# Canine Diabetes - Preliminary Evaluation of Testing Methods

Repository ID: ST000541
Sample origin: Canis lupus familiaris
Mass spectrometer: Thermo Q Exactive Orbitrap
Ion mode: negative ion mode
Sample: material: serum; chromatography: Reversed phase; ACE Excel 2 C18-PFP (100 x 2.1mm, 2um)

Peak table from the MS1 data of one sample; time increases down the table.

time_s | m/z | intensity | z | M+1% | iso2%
571 | 197.0220 | 7.3e4 | - | - | -
571 | 676.3371 | 2.4e5 | 1 | 30 | -
571 | 167.0714 | 3.7e4 | - | - | -
572 | 403.1611 | 1.6e5 | - | - | -
572 | 245.0123 | 8.5e4 | - | - | -
572 | 429.2126 | 3.4e4 | - | - | -
572 | 189.0170 | 3.3e4 | - | - | -
572 | 335.0232 | 3.2e4 | - | - | -
573 | 530.2792 | 1.8e5 | 1 | 30 | 9
573 | 221.0278 | 1.3e5 | 1 | 11 | -
573 | 245.1394 | 7.8e4 | - | - | -
573 | 197.0818 | 3.5e4 | - | - | -
573 | 329.0703 | 3.2e4 | - | - | -
574 | 215.0327 | 1.6e5 | - | - | -
574 | 221.0796 | 8.8e4 | - | - | -
575 | 512.2686 | 3.5e5 | 1 | 31 | -
575 | 157.0870 | 2.2e5 | 1 | 11 | -
575 | 243.1237 | 1.5e5 | - | - | -
575 | 217.0295 | 5.0e4 | - | - | -
576 | 387.1661 | 1.3e5 | - | - | -
576 | 92.0250 | 1.1e5 | - | - | -
576 | 357.1015 | 5.4e4 | 1 | 19 | -
576 | 582.2717 | 5.3e4 | - | - | -
577 | 227.1290 | 4.6e4 | - | - | -
577 | 188.9332 | 4.1e4 | - | - | -
577 | 300.9020 | 3.5e4 | - | - | -
577 | 375.1663 | 3.4e4 | - | - | -
578 | 194.0458 | 2.9e5 | 1 | 12 | -
578 | 258.9157 | 7.3e4 | - | - | -
578 | 136.9098 | 4.6e4 | - | - | -
578 | 121.9442 | 3.5e4 | - | - | -
578 | 227.0020 | 4.5e5 | 1 | 11 | -
578 | 197.9632 | 8.1e4 | - | - | -
578 | 249.0321 | 6.5e4 | 1 | 15 | -
578 | 273.1345 | 4.4e4 | - | - | -
579 | 453.1768 | 2.2e5 | - | - | -
579 | 146.9661 | 7.2e4 | - | - | -
579 | 510.2531 | 5.0e4 | - | - | -
579 | 320.8862 | 4.6e4 | - | - | -
580 | 335.6492 | 4.3e4 | 2 | 33 | -
